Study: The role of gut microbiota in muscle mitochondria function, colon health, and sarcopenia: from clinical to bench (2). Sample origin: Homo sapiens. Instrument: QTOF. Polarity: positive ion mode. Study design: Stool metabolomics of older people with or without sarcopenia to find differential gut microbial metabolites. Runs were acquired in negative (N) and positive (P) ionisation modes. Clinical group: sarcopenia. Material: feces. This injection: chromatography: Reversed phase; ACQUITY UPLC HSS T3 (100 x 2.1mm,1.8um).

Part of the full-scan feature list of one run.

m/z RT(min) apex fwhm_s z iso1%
157.974 7.36 3.4e2 9 - -
537.215 7.37 1.2e3 3 - -
519.415 7.37 7.6e2 3 1 50
297.243 7.37 5.0e2 17 - -
315.253 7.37 4.6e2 2 - -
337.235 7.37 4.1e2 15 - -
389.268 7.37 4.9e2 3 - -
327.007 7.41 3.2e2 5 - -
484.363 7.43 6.8e2 4 - -
585.269 7.43 5.0e2 7 - -
158.997 7.43 4.1e2 31 - -
329.005 7.43 3.6e2 3 - -
587.283 7.43 3.3e2 2 - -
95.085 7.43 3.2e2 5 - -
349.198 7.44 3.2e2 18 - -
339.268 7.45 4.7e2 2 - -
415.282 7.46 1.2e3 3 - -
514.349 7.46 9.3e2 3 - -
492.368 7.47 6.3e2 2 - -
629.205 7.47 6.0e2 2 - -
589.233 7.47 7.9e2 3 - -
157.974 7.48 3.4e2 3 - -
583.252 7.49 7.5e2 4 - -
339.337 7.49 4.3e2 3 - -
464.337 7.49 3.3e2 3 - -
725.330 7.50 1.1e3 4 1 42
104.993 7.50 3.9e2 3 - -
369.224 7.50 3.1e2 3 - -
309.205 7.51 5.7e2 24 - -
107.967 7.51 3.1e2 2 - -
281.248 7.52 8.3e2 6 - -
438.356 7.52 4.1e2 10 - -
269.211 7.52 1.2e3 21 - -
291.193 7.52 8.5e2 18 - -
251.201 7.52 6.3e2 20 - -
298.274 7.52 5.2e2 11 - -
95.085 7.53 3.9e2 5 - -
455.352 7.54 5.4e2 3 - -
486.377 7.54 3.3e2 2 - -
415.282 7.55 1.4e3 2 - -
627.386 7.55 1.2e3 2 - -
375.289 7.55 1.0e3 3 - -
807.569 7.55 7.8e2 2 - -
437.341 7.55 6.3e2 3 - -
460.362 7.55 3.9e2 2 - -
81.070 7.55 3.7e2 14 - -
414.215 7.57 1.5e3 3 1 42
751.509 7.57 5.4e2 2 - -
421.317 7.57 5.2e2 2 - -
432.160 7.57 3.1e2 2 - -
378.311 7.58 1.4e3 4 1 29
661.524 7.58 3.2e2 2 - -
435.321 7.61 8.5e2 3 - -
515.234 7.61 8.3e2 2 - -
690.564 7.62 8.5e2 6 1 41
457.304 7.62 1.4e3 3 - -
426.261 7.64 7.9e2 4 - -
816.536 7.64 4.8e2 2 - -
310.261 7.64 4.0e2 3 - -
861.498 7.64 3.9e2 2 - -
880.556 7.65 4.2e2 3 - -
597.236 7.66 1.2e3 3 1 35
337.252 7.66 7.0e2 4 - -
498.243 7.66 4.8e2 3 - -
882.501 7.66 4.6e2 3 1 56
309.258 7.67 1.5e3 4 - -
581.241 7.67 9.8e2 3 - -
557.244 7.67 6.0e2 4 - -
885.511 7.67 5.1e2 4 - -
901.479 7.67 4.7e2 3 - -
375.281 7.67 4.5e2 4 - -
450.404 7.67 3.2e2 4 - -
416.337 7.70 1.3e3 5 1 28
827.468 7.70 1.1e3 2 - -
261.112 7.71 5.2e2 2 - -
397.271 7.71 3.8e2 5 - -
573.239 7.72 4.5e2 3 - -
358.282 7.72 3.6e2 6 - -
107.086 7.72 7.0e2 4 - -
473.264 7.72 5.9e2 3 - -
716.506 7.72 3.8e2 2 - -
91.055 7.73 1.2e3 4 - -
460.269 7.73 1.1e3 3 - -
714.492 7.73 1.1e3 4 1 35
851.395 7.73 1.0e3 2 1 51
846.440 7.73 8.6e2 2 - -
295.117 7.73 6.6e2 3 - -
397.201 7.73 6.1e2 2 - -
446.253 7.73 5.7e2 3 - -
700.477 7.73 4.7e2 3 - -
77.039 7.73 3.6e2 2 - -
321.112 7.74 1.5e3 3 - -
337.235 7.75 1.1e3 4 - -
322.274 7.75 8.1e2 3 - -
511.203 7.75 4.0e2 4 - -
372.311 7.77 4.2e2 4 - -
163.133 7.77 3.3e2 5 - -
825.452 7.77 2.6e2 3 - -
499.338 7.77 4.1e2 2 - -
158.997 7.77 2.4e2 5 - -
